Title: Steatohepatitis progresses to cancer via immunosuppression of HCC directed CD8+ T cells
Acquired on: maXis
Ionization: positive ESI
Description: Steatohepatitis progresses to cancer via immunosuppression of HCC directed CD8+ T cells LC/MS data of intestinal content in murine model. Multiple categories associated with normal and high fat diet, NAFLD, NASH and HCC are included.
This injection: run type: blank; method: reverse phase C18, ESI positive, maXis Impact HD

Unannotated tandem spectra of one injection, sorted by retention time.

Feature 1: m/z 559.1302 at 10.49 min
(223.0672,174) | (227.0609,195) | (298.0836,191) | (357.0642,170) | (372.1026,216) | (373.0944,530) | (375.1048,220) | (516.2393,182) | (535.0043,220) | (559.1304,9999)

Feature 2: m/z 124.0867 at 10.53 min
(123.0557,157) | (123.0927,1289) | (123.9418,133) | (123.9644,229) | (124.0378,1626) | (124.0874,9999)

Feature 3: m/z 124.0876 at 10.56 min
(82.0040,338) | (124.0869,9999)

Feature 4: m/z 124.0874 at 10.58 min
(83.0661,580) | (124.0884,9999)

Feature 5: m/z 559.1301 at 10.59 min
(95.0812,373) | (184.0725,386) | (216.9283,476) | (270.9727,386) | (357.0606,438) | (372.0958,515) | (373.1044,450) | (377.1664,348) | (529.1454,412) | (559.1337,9999)

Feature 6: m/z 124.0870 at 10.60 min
(79.0538,464) | (124.0868,9999)

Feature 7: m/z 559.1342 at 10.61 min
(223.0574,531) | (299.0513,474) | (300.8228,474) | (360.0007,493) | (373.0944,797) | (420.8799,626) | (458.6525,493) | (539.3350,512) | (557.2697,835) | (559.1295,9999)

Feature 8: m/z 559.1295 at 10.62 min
(206.8758,516) | (285.0030,666) | (355.1148,538) | (373.1154,882) | (457.0741,559) | (478.2769,752) | (500.0998,710) | (548.3446,925) | (557.2884,581) | (559.1317,9999)

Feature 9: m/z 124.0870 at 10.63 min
(115.9627,529) | (124.0866,9999)

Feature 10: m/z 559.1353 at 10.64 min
(267.9784,889) | (290.8587,835) | (335.1808,755) | (356.2992,755) | (363.9717,1078) | (372.0994,755) | (373.0999,916) | (410.7722,1024) | (555.1393,862) | (559.1296,9999)

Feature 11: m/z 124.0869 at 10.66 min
(123.0542,456) | (123.0917,1134) | (124.0383,2149) | (124.0866,9999)

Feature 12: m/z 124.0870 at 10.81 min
(115.9689,532) | (124.0870,9999)

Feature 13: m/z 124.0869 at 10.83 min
(107.0630,287) | (124.0868,9999)

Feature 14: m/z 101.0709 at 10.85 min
(81.9598,734) | (98.0068,1426) | (101.0724,9999)

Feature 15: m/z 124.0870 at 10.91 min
(83.0427,424) | (84.9504,406) | (99.9490,336) | (106.0690,406) | (124.0886,9999)

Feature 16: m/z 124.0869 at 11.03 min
(115.9650,454) | (124.0878,9999)

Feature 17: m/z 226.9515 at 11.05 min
(90.9763,9999) | (126.9605,1092) | (127.9736,1344) | (158.9634,3571) | (163.9626,1135) | (168.0354,1050) | (172.0834,1177) | (184.9871,4958) | (187.9664,1344) | (212.1427,3235)

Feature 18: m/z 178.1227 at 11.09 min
(102.0999,983) | (114.8708,549) | (115.0113,838) | (119.0477,1503) | (133.9734,693) | (137.9217,636) | (155.9315,693) | (178.1259,9999)

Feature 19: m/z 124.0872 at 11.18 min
(123.0542,494) | (123.0904,1775) | (124.0204,431) | (124.0402,2167) | (124.0869,9999)

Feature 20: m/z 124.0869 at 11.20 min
(116.9750,244) | (124.0863,9999)

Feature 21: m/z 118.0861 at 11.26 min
(94.9444,766) | (118.0851,9999)

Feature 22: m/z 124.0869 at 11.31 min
(101.9483,152) | (124.0871,9999)

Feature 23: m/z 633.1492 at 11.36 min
(225.0569,369) | (298.0839,183) | (299.0722,238) | (301.0646,153) | (357.0673,197) | (371.1096,254) | (372.1053,172) | (373.0980,483) | (447.1058,147) | (633.1481,9999)

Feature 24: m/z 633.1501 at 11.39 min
(149.0446,185) | (223.0676,234) | (225.0611,196) | (226.0449,164) | (355.0688,226) | (357.0675,302) | (372.0990,214) | (373.1055,437) | (374.1039,302) | (633.1508,9999)

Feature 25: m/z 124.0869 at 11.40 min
(112.9064,224) | (124.0874,9999)

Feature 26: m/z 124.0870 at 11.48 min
(83.0604,310) | (124.0863,9999)

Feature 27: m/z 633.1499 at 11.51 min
(225.0620,404) | (296.8640,327) | (343.0182,393) | (356.0630,360) | (359.1874,360) | (485.1328,360) | (518.7248,327) | (576.5811,338) | (591.5535,349) | (633.1508,9999)

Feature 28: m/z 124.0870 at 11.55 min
(123.0556,151) | (123.0941,841) | (124.0389,1058) | (124.0868,9999)

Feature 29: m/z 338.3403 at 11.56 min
(83.0835,5075) | (85.0633,5230) | (93.0673,4920) | (108.0873,4305) | (125.1342,9690) | (128.1063,4766) | (185.0113,4920) | (186.0599,4615) | (321.3170,9999) | (322.3124,4615)

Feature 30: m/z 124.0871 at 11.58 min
(115.1309,619) | (124.0869,9999)

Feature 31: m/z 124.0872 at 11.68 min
(84.0557,304) | (124.0865,9999)

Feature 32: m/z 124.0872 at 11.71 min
(107.0511,183) | (124.0867,9999)

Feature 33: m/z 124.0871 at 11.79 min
(84.0536,293) | (124.0862,9999)

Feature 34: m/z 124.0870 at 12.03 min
(83.0591,257) | (124.0859,9999)

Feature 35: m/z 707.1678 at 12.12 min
(284.8099,231) | (356.0806,182) | (358.2331,182) | (371.1012,200) | (372.0993,164) | (447.1195,271) | (705.2086,191) | (705.4544,187) | (705.4966,187) | (707.1684,9999)

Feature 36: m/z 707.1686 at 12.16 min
(253.8451,178) | (284.8236,147) | (373.1002,143) | (491.6667,169) | (553.1229,147) | (663.4772,169) | (683.1713,178) | (704.8237,200) | (705.4725,227) | (707.1680,9999)

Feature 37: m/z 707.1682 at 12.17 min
(184.8913,234) | (339.2841,255) | (357.0737,223) | (371.1164,351) | (372.1043,484) | (373.0941,351) | (447.1235,245) | (611.4617,276) | (705.4758,276) | (707.1700,9999)

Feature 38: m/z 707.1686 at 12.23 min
(115.0803,392) | (282.1488,392) | (299.0600,427) | (355.0718,381) | (372.1013,565) | (525.3134,427) | (704.4731,427) | (705.2217,392) | (705.4606,450) | (707.1692,9999)

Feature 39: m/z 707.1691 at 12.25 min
(118.0574,909) | (184.8884,979) | (280.8413,1282) | (281.0652,1025) | (336.7375,862) | (349.2658,1002) | (371.1032,956) | (372.0979,1119) | (415.9529,1235) | (707.1721,9999)

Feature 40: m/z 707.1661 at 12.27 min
(190.8967,694) | (285.9975,622) | (307.2956,765) | (326.9852,694) | (372.9180,718) | (448.2888,694) | (659.1821,598) | (665.0193,622) | (667.7798,718) | (707.1702,9999)

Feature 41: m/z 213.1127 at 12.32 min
(152.9376,948) | (202.0219,751) | (213.1112,9999)

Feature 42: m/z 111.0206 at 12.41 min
(88.0044,6868) | (96.9904,1627) | (97.0103,9999) | (100.0117,2832) | (103.0759,1807) | (106.0131,2229) | (107.0130,4159) | (109.0152,5544)

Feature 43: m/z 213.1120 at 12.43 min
(190.9581,458) | (213.1100,9999)

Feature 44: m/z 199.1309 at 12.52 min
(117.0253,790) | (132.9897,1146) | (152.0481,514) | (157.9767,632) | (175.9871,948) | (184.0901,790) | (199.1319,9999)

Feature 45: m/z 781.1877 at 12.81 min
(168.0408,180) | (225.0437,176) | (355.0801,246) | (357.0665,319) | (371.0959,307) | (374.1052,274) | (375.0955,172) | (779.4858,242) | (779.6215,209) | (781.1857,9999)

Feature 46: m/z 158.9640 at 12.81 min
(90.9764,9999)

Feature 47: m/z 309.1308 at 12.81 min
(158.9646,1152) | (179.1033,1060) | (213.0953,1152) | (222.9724,968) | (237.9048,1567) | (252.8765,1290) | (288.8412,1152) | (307.1474,1981) | (307.2269,1060) | (309.1333,9999)

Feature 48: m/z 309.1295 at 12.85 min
(174.9092,1335) | (193.0429,611) | (223.2529,992) | (235.9013,878) | (239.1099,649) | (240.9047,611) | (242.9780,687) | (272.8701,1106) | (288.8501,1030) | (309.1308,9999)

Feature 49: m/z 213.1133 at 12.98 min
(172.0668,533) | (201.1892,1803) | (213.1106,9999)

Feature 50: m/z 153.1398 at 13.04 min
(129.0709,762) | (153.1400,9999)

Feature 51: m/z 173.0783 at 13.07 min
(115.1016,506) | (130.0635,1341) | (144.0066,1063) | (173.0781,9999)

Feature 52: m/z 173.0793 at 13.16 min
(130.0584,2473) | (173.0780,9999)

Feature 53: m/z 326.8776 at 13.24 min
(90.9767,9999) | (158.9618,8544) | (190.9061,2021) | (232.9100,1418) | (233.8991,1383) | (245.8809,1348) | (256.8943,1348) | (261.8939,7270) | (263.8914,2658) | (285.9090,1772)

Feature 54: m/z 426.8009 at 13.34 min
(90.9761,9999) | (122.9368,937) | (190.0153,1741) | (190.8983,2009) | (244.8359,1295) | (258.8884,2187) | (288.9320,937) | (361.0450,937) | (383.9375,937) | (425.2784,1608)

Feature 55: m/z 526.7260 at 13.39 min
(90.9750,992) | (175.0360,992) | (188.9068,1653) | (190.2003,1116) | (190.9017,9999) | (208.9135,3098) | (230.9896,1074) | (277.1923,1074) | (363.2456,1033) | (524.5900,1653)

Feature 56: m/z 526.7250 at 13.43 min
(170.0290,1018) | (189.0005,1308) | (190.9032,9999) | (191.8904,1164) | (206.9232,982) | (226.9564,1308) | (299.0440,1127) | (460.1094,1127) | (523.6067,1564) | (524.5938,1127)

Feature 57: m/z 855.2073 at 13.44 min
(184.8853,347) | (243.0752,347) | (356.0654,338) | (360.0231,493) | (445.1299,530) | (446.4246,402) | (516.6797,329) | (808.0562,356) | (829.2183,356) | (855.2061,9999)

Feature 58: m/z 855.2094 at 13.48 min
(280.1364,562) | (371.1002,521) | (372.1184,552) | (373.1085,385) | (430.0850,365) | (502.8945,333) | (791.6004,323) | (797.7462,552) | (852.2386,354) | (855.2070,9999)

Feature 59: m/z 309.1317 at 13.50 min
(80.9471,1483) | (107.9668,1186) | (159.9651,932) | (163.0719,805) | (172.0013,1229) | (187.0927,1229) | (203.0110,805) | (260.0797,1017) | (288.1081,847) | (309.1341,9999)

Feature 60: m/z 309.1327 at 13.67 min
(107.9700,952) | (125.9745,1031) | (167.0135,952) | (174.9967,1627) | (175.0390,1071) | (265.2495,1190) | (272.1352,1111) | (288.1286,1548) | (307.2928,952) | (309.1313,9999)

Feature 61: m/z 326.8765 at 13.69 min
(90.9761,9999) | (108.9851,1164) | (158.9636,4487) | (184.9007,1199) | (190.9044,1849) | (210.8864,1301) | (233.9000,1164) | (243.8869,1199) | (279.9204,1199) | (285.9082,1096)

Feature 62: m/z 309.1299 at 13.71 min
(80.9475,1221) | (90.9763,1033) | (137.1335,986) | (238.9152,1080) | (263.0359,1409) | (309.1299,9999)

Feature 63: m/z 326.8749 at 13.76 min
(90.9759,7856) | (151.1500,774) | (158.9633,9999) | (220.8750,1435) | (238.8888,911) | (261.8944,1686) | (263.8684,1299) | (280.9034,1389) | (281.8921,729) | (303.9175,684)

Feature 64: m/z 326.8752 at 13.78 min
(90.9760,9999) | (158.9639,7787) | (221.9733,1721) | (233.8289,1147) | (233.9005,2951) | (243.8884,2788) | (279.9064,1434) | (286.3054,1147) | (286.9804,1311) | (325.0551,1311)

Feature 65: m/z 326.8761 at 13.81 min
(90.9765,6498) | (158.9611,9999) | (190.9036,1999) | (251.9091,1625) | (258.0054,1374) | (261.8908,3125) | (263.8449,1250) | (279.9067,2125) | (284.9109,1291) | (303.9203,1250)

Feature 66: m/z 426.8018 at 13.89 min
(90.9764,9999) | (158.9573,1038) | (162.0142,961) | (163.9640,1269) | (190.9054,1731) | (205.0833,1153) | (256.8944,1230) | (320.8752,1153) | (425.2258,961) | (425.2928,846)

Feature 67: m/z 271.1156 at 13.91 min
(113.0350,845) | (134.0224,704) | (135.0026,986) | (229.1317,458) | (269.2784,633) | (271.1171,9999)

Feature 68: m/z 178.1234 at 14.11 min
(119.0505,9999) | (119.0882,3582) | (133.9723,1641)

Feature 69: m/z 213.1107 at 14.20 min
(173.1006,709) | (190.0049,1042) | (213.1128,9999)

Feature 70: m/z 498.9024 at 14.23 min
(90.9762,2712) | (158.9644,3257) | (183.0093,1163) | (226.9527,9999) | (227.9577,1279) | (275.1832,1240) | (287.1836,1163) | (298.9558,1318) | (362.9251,2364) | (379.2817,1163)

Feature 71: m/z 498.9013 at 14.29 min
(90.9767,3518) | (158.9653,3432) | (162.9957,2119) | (226.9523,9999) | (239.0895,1017) | (284.8174,1017) | (294.9390,1144) | (362.9292,2500) | (388.8493,1991) | (495.8069,1102)

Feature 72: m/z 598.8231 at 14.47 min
(128.9528,1283) | (158.9649,6635) | (162.9985,1903) | (200.9573,2700) | (218.9175,1150) | (226.9162,1504) | (226.9501,9999) | (254.0872,1062) | (258.8206,1416) | (362.9263,4912)

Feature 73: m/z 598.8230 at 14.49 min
(131.0732,763) | (158.9636,1499) | (162.9956,1553) | (185.8948,1090) | (226.9525,9999) | (259.8880,790) | (294.9372,817) | (362.9270,1063) | (366.1088,817) | (596.4121,817)

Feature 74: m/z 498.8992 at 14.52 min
(90.9759,1338) | (101.0701,1241) | (158.9653,2214) | (184.8879,1874) | (226.9508,9999) | (362.9247,3405) | (388.8517,1338) | (430.9114,1144) | (431.9108,1144) | (455.8571,851)

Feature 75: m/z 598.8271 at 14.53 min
(90.9752,1678) | (158.9645,1164) | (184.8233,822) | (190.9229,822) | (226.9502,9999) | (294.9374,1576) | (362.9371,3698) | (397.1934,890) | (430.9180,1576) | (445.2387,993)

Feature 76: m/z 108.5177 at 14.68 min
(83.9958,2148) | (86.0073,5537) | (89.0062,1736) | (92.9482,3554) | (96.0043,2148) | (97.0092,9999) | (97.9476,1488) | (98.0115,4296) | (100.0151,5122) | (106.0200,6279)

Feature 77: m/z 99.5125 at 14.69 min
(78.9990,740) | (88.0042,4809) | (89.0021,632) | (97.0098,9999) | (98.0059,818)

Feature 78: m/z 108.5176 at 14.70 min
(78.0025,851) | (96.9972,881) | (98.0139,9999) | (99.0126,912) | (99.8726,821) | (100.0138,1459) | (101.0149,1246) | (105.0156,1611) | (106.0149,942) | (107.0174,1185)

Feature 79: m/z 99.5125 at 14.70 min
(78.9986,900) | (87.0032,620) | (88.0042,3872) | (89.0013,490) | (96.0080,429) | (97.0098,9999) | (98.0067,1125)

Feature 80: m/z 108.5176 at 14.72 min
(86.0121,1384) | (87.0044,7968) | (87.9931,1016) | (93.0083,1046) | (95.0116,1323) | (96.0101,1570) | (97.0116,4370) | (98.0129,9999) | (104.0351,2339) | (106.0161,2492)

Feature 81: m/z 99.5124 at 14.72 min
(74.9370,479) | (78.9981,444) | (87.0047,2639) | (88.0048,3994) | (89.0029,571) | (96.0088,2573) | (97.0098,9999) | (98.0068,1156)

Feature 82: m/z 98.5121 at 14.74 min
(77.9994,1412) | (86.0062,1208) | (87.0039,9901) | (88.0038,1337) | (90.9481,763) | (95.0110,559) | (96.0094,9999) | (97.0100,2527)

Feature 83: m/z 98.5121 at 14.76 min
(77.9975,655) | (86.0066,770) | (87.0040,9999) | (95.0118,473) | (96.0093,7695) | (97.0096,518)

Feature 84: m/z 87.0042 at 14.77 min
(86.0059,9999) | (87.0049,5790)

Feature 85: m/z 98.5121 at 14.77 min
(77.9987,997) | (86.0054,794) | (87.0042,9999) | (88.0064,469) | (95.0115,627) | (96.0092,8105) | (97.0100,555)

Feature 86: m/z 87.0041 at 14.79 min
(86.0066,7973) | (86.0931,4055) | (87.0028,9999)

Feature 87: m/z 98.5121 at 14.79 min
(77.9993,933) | (86.0056,655) | (87.0040,9999) | (95.0112,421) | (96.0093,6664)

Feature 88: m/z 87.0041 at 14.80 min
(77.9935,3671) | (87.0048,9999)

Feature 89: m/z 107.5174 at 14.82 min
(83.0149,2734) | (84.0151,1151) | (86.0058,9999) | (88.9533,3596) | (89.9674,1655) | (92.9573,1798) | (93.0206,2230) | (95.0122,6547) | (97.9513,6332)

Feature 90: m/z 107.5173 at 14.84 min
(85.9132,3977) | (86.0079,9999) | (89.9781,1250) | (90.9465,3181) | (95.0127,9203) | (96.0081,7953) | (97.9474,3523) | (105.9976,3635)

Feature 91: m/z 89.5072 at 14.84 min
(77.9982,626) | (86.0068,632) | (87.0041,9999)

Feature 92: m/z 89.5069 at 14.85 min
(77.9989,746) | (86.0061,623) | (87.0042,9999)

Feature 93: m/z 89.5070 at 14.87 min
(77.9983,738) | (86.0066,723) | (87.0041,9999)

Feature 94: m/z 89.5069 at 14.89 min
(77.9991,1165) | (86.0067,504) | (87.0040,9999)

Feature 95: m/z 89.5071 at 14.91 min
(77.9987,669) | (86.0061,903) | (87.0039,9999)

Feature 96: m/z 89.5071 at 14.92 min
(77.9988,532) | (86.0070,631) | (87.0040,9999)

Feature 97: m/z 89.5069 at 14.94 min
(77.9983,764) | (87.0042,9999)

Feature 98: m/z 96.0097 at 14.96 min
(77.9991,1993) | (86.0067,3503) | (87.0048,9999) | (89.0037,632) | (90.9474,1449) | (96.0092,6742)

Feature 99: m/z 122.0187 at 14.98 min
(80.0493,1012) | (90.9451,1361) | (91.9640,1076) | (99.9473,9999) | (100.9457,1202) | (109.0196,1361) | (113.9642,4367) | (116.9677,918) | (117.9558,1741) | (122.0164,1234)

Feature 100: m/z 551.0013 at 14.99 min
(115.9610,1300) | (175.9861,1324) | (401.3748,1300) | (470.9794,1525) | (526.9923,9999) | (527.5005,4575) | (527.9908,3925) | (528.9845,1424) | (536.9988,3225) | (538.0144,1625)
